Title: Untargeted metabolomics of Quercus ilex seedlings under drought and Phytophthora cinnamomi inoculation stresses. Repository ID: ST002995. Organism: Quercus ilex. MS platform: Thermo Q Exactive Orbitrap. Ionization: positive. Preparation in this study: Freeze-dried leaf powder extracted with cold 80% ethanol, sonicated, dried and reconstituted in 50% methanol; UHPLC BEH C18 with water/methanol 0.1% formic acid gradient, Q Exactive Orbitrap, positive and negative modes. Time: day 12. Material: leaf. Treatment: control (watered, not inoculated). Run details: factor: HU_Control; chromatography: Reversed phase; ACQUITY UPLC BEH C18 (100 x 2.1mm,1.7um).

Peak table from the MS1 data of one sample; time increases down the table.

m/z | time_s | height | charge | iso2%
545.199 | 276 | 1.8e6 | 1 | -
549.193 | 276 | 1.6e6 | 1 | -
523.199 | 276 | 5.7e6 | 1 | 5
169.122 | 276 | 4.2e6 | 1 | -
250.201 | 276 | 3.3e6 | - | -
347.148 | 276 | 2.0e6 | 1 | -
469.131 | 276 | 1.7e6 | 1 | -
171.101 | 276 | 1.5e6 | - | -
355.172 | 277 | 1.3e6 | 1 | -
165.091 | 277 | 5.1e6 | 1 | -
302.196 | 277 | 5.0e6 | 1 | -
137.059 | 277 | 4.1e6 | 1 | -
183.101 | 277 | 1.9e6 | 1 | -
535.250 | 277 | 1.8e6 | 1 | -
274.164 | 277 | 1.5e6 | 1 | -
501.193 | 277 | 1.3e6 | 1 | -
133.065 | 277 | 1.3e6 | - | -
134.996 | 278 | 5.5e6 | - | -
123.044 | 278 | 3.2e6 | 1 | -
181.086 | 278 | 1.6e6 | - | -
211.096 | 278 | 1.3e6 | - | -
203.067 | 278 | 2.6e6 | 1 | -
407.262 | 278 | 1.8e6 | 1 | -
215.125 | 278 | 1.7e6 | - | -
209.114 | 279 | 8.6e6 | 1 | -
445.203 | 279 | 1.3e6 | 1 | -
505.188 | 279 | 1.5e6 | 1 | -
467.151 | 279 | 6.4e6 | 1 | -
126.091 | 279 | 4.1e6 | 1 | -
250.201 | 280 | 4.4e6 | 1 | -
129.054 | 280 | 3.5e6 | - | -
449.162 | 280 | 2.2e6 | - | -
565.188 | 280 | 2.8e6 | 1 | -
163.075 | 280 | 2.7e6 | 1 | -
363.143 | 280 | 2.5e6 | 1 | -
131.049 | 280 | 1.5e6 | - | -
613.318 | 280 | 1.4e6 | 1 | -
161.132 | 280 | 4.4e6 | 1 | -
163.111 | 280 | 3.8e6 | 1 | -
369.190 | 280 | 3.3e6 | 1 | -
119.085 | 280 | 2.6e6 | 1 | -
394.231 | 280 | 2.3e6 | 1 | -
388.253 | 280 | 2.2e6 | 1 | -
95.085 | 280 | 2.1e6 | - | -
113.059 | 280 | 1.7e6 | - | -
179.143 | 280 | 1.5e6 | - | -
165.127 | 280 | 1.5e6 | - | -
149.096 | 281 | 6.9e6 | 1 | -
432.258 | 281 | 5.5e6 | 1 | -
135.117 | 281 | 5.4e6 | 1 | -
795.376 | 281 | 3.6e6 | 1 | 13
155.070 | 281 | 3.0e6 | - | -
362.123 | 281 | 2.6e6 | 1 | -
393.209 | 281 | 2.4e6 | 1 | -
123.080 | 281 | 2.3e6 | - | -
197.081 | 281 | 2.9e6 | - | -
429.209 | 281 | 1.6e6 | 1 | -
367.270 | 281 | 1.5e6 | 1 | -
225.109 | 281 | 5.5e6 | 1 | -
185.117 | 281 | 4.7e6 | 1 | -
167.106 | 281 | 2.5e6 | - | -
195.099 | 281 | 1.8e6 | - | -
475.178 | 281 | 1.7e6 | 1 | 17
181.049 | 282 | 1.9e6 | - | -
415.099 | 282 | 3.0e6 | 1 | -
305.135 | 282 | 2.6e6 | 1 | -
377.145 | 282 | 2.5e6 | 1 | -
227.164 | 282 | 8.0e6 | 1 | -
265.143 | 282 | 5.8e6 | 1 | -
329.127 | 282 | 3.0e6 | 1 | -
107.085 | 282 | 2.6e6 | 1 | -
300.180 | 282 | 1.7e6 | 1 | -
410.262 | 282 | 1.7e6 | 1 | -
151.111 | 283 | 9.8e6 | 1 | -
121.101 | 283 | 5.0e6 | 1 | -
133.101 | 283 | 3.8e6 | 1 | -
163.148 | 283 | 3.5e6 | 1 | -
213.112 | 283 | 3.4e6 | 1 | -
129.054 | 283 | 3.2e6 | - | -
147.044 | 283 | 3.1e6 | 1 | -
109.101 | 283 | 3.0e6 | - | -
466.227 | 283 | 2.8e6 | 1 | -
173.132 | 283 | 2.5e6 | 1 | -
153.091 | 283 | 2.0e6 | - | -
335.161 | 283 | 2.0e6 | 2 | -
356.254 | 283 | 1.9e6 | 1 | -
244.190 | 283 | 1.9e6 | - | -
109.065 | 283 | 1.6e6 | - | -
125.096 | 283 | 1.5e6 | - | -
221.153 | 283 | 8.7e6 | 1 | -
153.127 | 283 | 7.6e6 | 1 | -
211.130 | 283 | 5.8e6 | 1 | -
633.107 | 283 | 5.8e6 | 1 | 9
404.227 | 283 | 5.4e6 | 1 | -
165.054 | 283 | 5.2e6 | 1 | -
123.117 | 283 | 5.1e6 | 1 | -
290.232 | 283 | 4.7e6 | 1 | -
147.116 | 283 | 4.0e6 | 1 | -
239.164 | 283 | 3.0e6 | 1 | -
440.112 | 283 | 2.1e6 | 1 | -
145.101 | 283 | 1.7e6 | - | -
378.236 | 283 | 1.4e6 | 1 | -
149.132 | 283 | 1.4e6 | - | -
449.162 | 283 | 1.0e7 | 1 | -
463.178 | 283 | 7.8e6 | 1 | -
329.120 | 283 | 4.3e6 | 1 | -
307.138 | 283 | 4.1e6 | 1 | -
465.065 | 283 | 4.0e6 | 1 | -
425.141 | 283 | 2.4e6 | 1 | -
203.127 | 283 | 1.7e6 | - | -
213.077 | 283 | 1.6e6 | - | -
289.128 | 283 | 1.3e6 | - | -
303.013 | 284 | 1.2e7 | 1 | -
487.047 | 284 | 1.8e6 | 1 | -
463.142 | 284 | 1.4e6 | - | -
390.115 | 284 | 6.9e6 | 1 | -
206.081 | 284 | 5.1e6 | 1 | -
385.160 | 284 | 4.0e6 | 1 | -
223.096 | 284 | 1.3e6 | - | -
263.089 | 285 | 1.9e6 | 1 | -
467.152 | 285 | 2.2e6 | 1 | -
369.151 | 285 | 1.5e6 | - | -
311.148 | 285 | 1.3e6 | 1 | -
507.204 | 285 | 4.3e6 | 1 | -
519.146 | 285 | 1.6e6 | 1 | -
163.039 | 285 | 1.3e6 | - | -
459.162 | 286 | 1.7e6 | 1 | -
134.996 | 286 | 5.3e6 | - | -
401.159 | 286 | 4.7e6 | 1 | -
419.169 | 286 | 2.1e6 | 1 | -
409.110 | 286 | 1.9e6 | 1 | -
407.144 | 286 | 2.5e6 | 1 | -
395.094 | 287 | 1.0e7 | 1 | 3
390.139 | 287 | 4.2e6 | 1 | -
197.081 | 287 | 1.2e7 | 1 | -
105.033 | 287 | 7.8e6 | 1 | -
179.070 | 287 | 7.6e6 | 1 | -
373.112 | 287 | 3.2e6 | 1 | -
355.102 | 287 | 2.6e6 | 1 | -
488.233 | 287 | 1.2e7 | 1 | 5
453.196 | 287 | 6.8e6 | 1 | 4
255.080 | 287 | 5.6e6 | 2 | -
335.133 | 287 | 3.2e6 | 1 | -
516.264 | 287 | 2.6e6 | 1 | -
145.086 | 287 | 1.7e6 | - | -
524.118 | 287 | 1.3e6 | 1 | -
317.138 | 288 | 8.7e6 | 1 | -
501.172 | 288 | 1.8e6 | 1 | -
443.097 | 288 | 6.9e6 | 1 | 4
273.075 | 288 | 1.8e6 | 1 | -
465.079 | 288 | 1.4e6 | 1 | -
134.996 | 288 | 5.0e6 | - | -
123.117 | 288 | 3.3e6 | 1 | -
123.044 | 288 | 2.4e6 | - | -
195.101 | 288 | 2.4e6 | - | -
334.222 | 288 | 2.3e6 | 1 | -
153.054 | 288 | 2.0e6 | - | -
197.117 | 288 | 1.6e6 | - | -
151.111 | 289 | 4.7e6 | 1 | -
169.122 | 289 | 3.3e6 | 1 | -
133.101 | 289 | 2.4e6 | 1 | -
503.209 | 289 | 2.1e6 | 1 | -
303.013 | 289 | 3.8e6 | 1 | -
131.049 | 289 | 1.4e6 | - | -
233.078 | 289 | 2.4e6 | 1 | -
615.206 | 289 | 1.7e6 | 1 | -
134.996 | 290 | 5.4e6 | - | -
422.107 | 290 | 1.5e6 | 1 | -
195.062 | 290 | 1.5e6 | - | -
467.152 | 290 | 4.3e6 | 1 | -
521.183 | 290 | 1.8e6 | 1 | 25
462.196 | 290 | 1.3e6 | 1 | -
149.096 | 291 | 4.6e6 | 1 | -
129.054 | 291 | 3.4e6 | - | -
431.096 | 291 | 2.5e6 | 1 | -
439.157 | 291 | 1.9e6 | 1 | -
252.086 | 291 | 1.6e6 | - | -
443.188 | 291 | 1.5e6 | 1 | -
189.127 | 291 | 1.1e7 | - | -
161.132 | 291 | 6.6e6 | 1 | -
123.080 | 291 | 4.8e6 | 1 | -
101.060 | 291 | 3.5e6 | - | -
153.091 | 291 | 3.2e6 | 1 | -
147.117 | 291 | 3.0e6 | 1 | -
498.364 | 291 | 3.0e6 | 1 | -
432.258 | 291 | 2.6e6 | 1 | -
109.065 | 291 | 2.4e6 | - | -
105.070 | 291 | 2.3e6 | 1 | -
119.085 | 291 | 2.1e6 | - | -
135.080 | 291 | 2.0e6 | - | -
213.077 | 291 | 1.9e6 | 2 | -
272.185 | 291 | 1.7e6 | 1 | -
151.075 | 291 | 1.4e6 | - | -
229.090 | 291 | 1.4e6 | 2 | -
167.106 | 291 | 1.4e6 | - | -
249.109 | 291 | 1.1e7 | 1 | -
207.062 | 291 | 5.6e6 | 1 | -
209.117 | 291 | 2.8e6 | - | -
440.112 | 291 | 1.5e6 | - | -
429.209 | 292 | 6.5e6 | 1 | -
190.130 | 292 | 1.6e6 | - | -
441.196 | 292 | 1.5e6 | 1 | -
371.206 | 292 | 1.4e6 | 1 | -
394.231 | 292 | 1.3e6 | - | -
193.086 | 292 | 5.8e6 | 1 | -
404.154 | 292 | 3.3e6 | 1 | -
405.172 | 292 | 2.4e6 | 1 | -
369.117 | 292 | 2.0e6 | 1 | -
593.164 | 293 | 2.4e6 | 1 | -
359.131 | 293 | 1.4e6 | - | -
371.167 | 293 | 3.5e6 | 1 | -
492.183 | 293 | 1.7e6 | - | -
311.148 | 293 | 1.4e6 | 1 | -
473.198 | 294 | 6.8e6 | 1 | -
211.130 | 294 | 3.0e6 | 1 | -
184.096 | 294 | 2.3e6 | - | -
503.209 | 294 | 1.7e6 | 1 | -
391.138 | 294 | 1.2e7 | 1 | 4
413.120 | 294 | 9.5e6 | 1 | 3
134.996 | 294 | 5.1e6 | - | -
373.183 | 294 | 2.1e6 | 1 | -
390.130 | 294 | 1.4e6 | - | -
239.088 | 294 | 1.8e6 | - | -
411.198 | 295 | 6.0e6 | 1 | -
439.157 | 295 | 4.7e6 | 1 | -
434.201 | 295 | 2.1e6 | 1 | -
477.172 | 295 | 1.4e6 | 1 | -
609.214 | 295 | 1.4e6 | 1 | -
227.164 | 295 | 6.1e6 | 1 | -
223.094 | 295 | 4.4e6 | 1 | -
165.091 | 295 | 1.7e6 | - | -
605.219 | 295 | 3.5e6 | 1 | -
267.122 | 295 | 2.8e6 | 1 | -
600.264 | 295 | 2.1e6 | 1 | -
516.207 | 295 | 1.4e6 | 1 | -
433.146 | 295 | 1.3e6 | 1 | -
413.214 | 296 | 4.1e6 | 1 | -
193.158 | 296 | 3.7e6 | 1 | -
303.133 | 296 | 3.3e6 | 1 | -
305.065 | 296 | 2.9e6 | 1 | -
175.148 | 296 | 1.8e6 | 1 | -
199.060 | 296 | 2.8e6 | 1 | -
437.141 | 296 | 2.1e6 | - | -
437.235 | 296 | 1.6e6 | 1 | -
319.117 | 296 | 1.6e6 | 1 | 25
432.279 | 296 | 1.4e6 | 1 | -
234.086 | 296 | 1.4e6 | - | -
195.101 | 296 | 6.8e6 | 1 | -
447.198 | 296 | 6.4e6 | 1 | -
167.070 | 296 | 5.3e6 | 1 | -
211.096 | 296 | 5.2e6 | 1 | 10
212.104 | 296 | 3.2e6 | - | -
233.078 | 296 | 2.9e6 | - | -
292.230 | 296 | 2.5e6 | 2 | -
258.170 | 296 | 2.2e6 | 1 | -
267.156 | 296 | 2.0e6 | 1 | -
307.115 | 296 | 1.8e6 | - | -
583.453 | 296 | 1.5e6 | 1 | -
350.217 | 297 | 6.3e6 | 1 | -
333.190 | 297 | 4.6e6 | 1 | -
311.194 | 297 | 1.3e6 | - | -
153.127 | 297 | 1.1e7 | 1 | -
135.117 | 297 | 7.0e6 | 1 | -
95.085 | 297 | 4.9e6 | 1 | -
147.044 | 297 | 2.9e6 | 1 | -
171.138 | 297 | 2.9e6 | 1 | -
165.054 | 297 | 2.6e6 | 1 | -
179.070 | 297 | 2.2e6 | 1 | -
475.120 | 298 | 4.8e6 | 1 | -
93.070 | 298 | 1.3e6 | - | -
365.134 | 298 | 8.6e6 | 1 | -
114.091 | 298 | 5.0e6 | 1 | -
359.169 | 298 | 4.3e6 | 1 | -
107.085 | 298 | 3.0e6 | 1 | -
531.203 | 298 | 2.1e6 | 1 | -
260.233 | 298 | 1.9e6 | 1 | -
499.143 | 298 | 1.5e6 | 1 | -
151.111 | 299 | 9.9e6 | 1 | -
169.122 | 299 | 6.9e6 | 1 | -
133.101 | 299 | 5.8e6 | 1 | -
123.117 | 299 | 5.3e6 | 1 | -
433.131 | 299 | 5.0e6 | 1 | -
181.086 | 299 | 2.3e6 | - | -
187.132 | 299 | 1.8e6 | - | -
227.125 | 299 | 1.8e6 | - | -
471.353 | 299 | 1.7e6 | 1 | -
197.117 | 299 | 9.1e6 | 1 | -
515.186 | 300 | 2.3e6 | 1 | -
359.075 | 300 | 1.8e6 | 1 | -
605.219 | 300 | 1.5e6 | 1 | -
242.175 | 300 | 1.4e6 | - | -
210.110 | 300 | 2.7e6 | 1 | -
170.117 | 300 | 1.8e6 | - | -
292.139 | 300 | 1.4e6 | - | -
257.101 | 300 | 5.5e6 | 1 | -
297.094 | 300 | 4.2e6 | 1 | -
225.109 | 300 | 2.7e6 | 1 | -
437.141 | 300 | 2.4e6 | 1 | -
283.151 | 300 | 1.5e6 | - | -
425.141 | 301 | 5.2e6 | 1 | -
219.101 | 301 | 4.0e6 | 1 | -
185.117 | 301 | 2.7e6 | 1 | -
134.996 | 301 | 5.3e6 | - | -
487.214 | 301 | 4.5e6 | 1 | -
489.230 | 301 | 2.9e6 | 1 | -
267.156 | 301 | 2.7e6 | 1 | -
465.232 | 301 | 1.4e6 | 1 | -
226.141 | 302 | 3.0e6 | 1 | -
563.209 | 302 | 1.4e6 | 1 | -
172.133 | 302 | 5.0e6 | 1 | -
194.115 | 302 | 3.4e6 | 1 | -
211.096 | 302 | 2.7e6 | 1 | -
195.065 | 302 | 1.4e6 | - | -
273.075 | 303 | 4.2e6 | 1 | -
466.243 | 303 | 1.4e6 | 1 | -
457.110 | 303 | 1.4e6 | 1 | -
465.171 | 303 | 1.4e6 | 1 | -
137.096 | 303 | 8.9e6 | 1 | -
557.183 | 303 | 6.4e6 | 1 | 6
438.211 | 303 | 1.3e6 | 1 | -
443.167 | 303 | 6.7e6 | 1 | -
267.122 | 303 | 5.7e6 | 1 | -
475.193 | 303 | 1.7e6 | 1 | -
427.193 | 303 | 1.5e6 | 1 | -
319.044 | 304 | 3.2e6 | 1 | -
221.114 | 304 | 1.3e6 | - | -
503.078 | 304 | 4.4e6 | 1 | -
505.130 | 304 | 4.1e6 | 1 | -
287.148 | 304 | 3.9e6 | 1 | -
191.143 | 304 | 3.5e6 | 1 | -
411.198 | 304 | 2.1e6 | 1 | -
411.162 | 304 | 4.8e6 | 1 | -
227.091 | 304 | 2.2e6 | - | -
95.085 | 305 | 1.2e7 | 1 | -
179.143 | 305 | 1.2e7 | 1 | -
270.206 | 305 | 1.1e7 | 1 | -
147.116 | 305 | 5.9e6 | 1 | -
309.100 | 305 | 5.5e6 | 1 | -
121.101 | 305 | 5.0e6 | 1 | -
471.271 | 305 | 4.4e6 | 1 | -
356.091 | 305 | 3.6e6 | 1 | -
151.148 | 305 | 3.4e6 | 1 | -
244.121 | 305 | 2.1e6 | 2 | -
341.127 | 305 | 1.8e6 | - | -
263.104 | 305 | 1.8e6 | 1 | -
243.122 | 305 | 1.7e6 | - | -
325.073 | 305 | 1.7e6 | - | -
155.106 | 305 | 1.6e6 | - | -
326.163 | 305 | 1.5e6 | 2 | -
113.059 | 305 | 1.1e7 | 1 | 4
317.138 | 305 | 1.0e7 | 1 | -
165.091 | 305 | 4.2e6 | 1 | -
515.188 | 305 | 4.0e6 | 1 | -
105.070 | 305 | 3.0e6 | - | -
85.065 | 305 | 2.6e6 | - | -
324.065 | 305 | 2.3e6 | - | -
249.043 | 305 | 1.9e6 | - | -
165.127 | 305 | 9.8e6 | 1 | -
239.164 | 305 | 5.3e6 | 1 | -
193.086 | 305 | 4.9e6 | 1 | -
107.085 | 305 | 4.7e6 | 1 | -
211.130 | 305 | 3.6e6 | 1 | -
233.078 | 305 | 2.8e6 | 1 | -
510.232 | 305 | 2.6e6 | 1 | -
182.117 | 305 | 2.3e6 | - | -
315.070 | 305 | 2.3e6 | 1 | -
587.230 | 305 | 1.8e6 | 1 | -
151.075 | 306 | 3.7e6 | 1 | -
331.128 | 306 | 1.8e6 | 1 | -
501.136 | 306 | 1.6e6 | 1 | -
523.191 | 306 | 1.6e6 | 1 | -
171.137 | 306 | 1.4e6 | - | -
129.054 | 306 | 3.2e6 | - | -
437.214 | 306 | 1.9e6 | - | -
535.141 | 306 | 1.3e6 | 1 | -
441.196 | 306 | 4.4e6 | 1 | -
439.157 | 306 | 3.4e6 | 1 | -
263.088 | 306 | 2.9e6 | 1 | -
434.201 | 306 | 2.5e6 | - | -
387.200 | 306 | 2.2e6 | 1 | -
103.075 | 306 | 1.6e6 | - | -
404.227 | 307 | 5.3e6 | 1 | -
127.075 | 307 | 5.3e6 | 1 | -
423.185 | 307 | 4.6e6 | 1 | -
258.133 | 307 | 3.7e6 | 1 | -
599.266 | 307 | 2.2e6 | 1 | -
183.138 | 307 | 1.8e6 | - | -
173.081 | 307 | 1.7e6 | - | -
167.033 | 307 | 1.5e6 | - | -
275.043 | 307 | 5.6e6 | 1 | -
403.156 | 307 | 5.0e6 | 1 | -
131.070 | 307 | 4.9e6 | 1 | -
236.149 | 307 | 3.9e6 | 1 | -
290.008 | 307 | 2.1e6 | - | -
229.047 | 307 | 1.9e6 | - | -
335.133 | 307 | 1.8e6 | - | -
286.164 | 307 | 1.7e6 | - | -
205.107 | 307 | 1.6e6 | - | -
219.101 | 307 | 8.3e6 | 1 | -
458.222 | 307 | 6.6e6 | 1 | 5
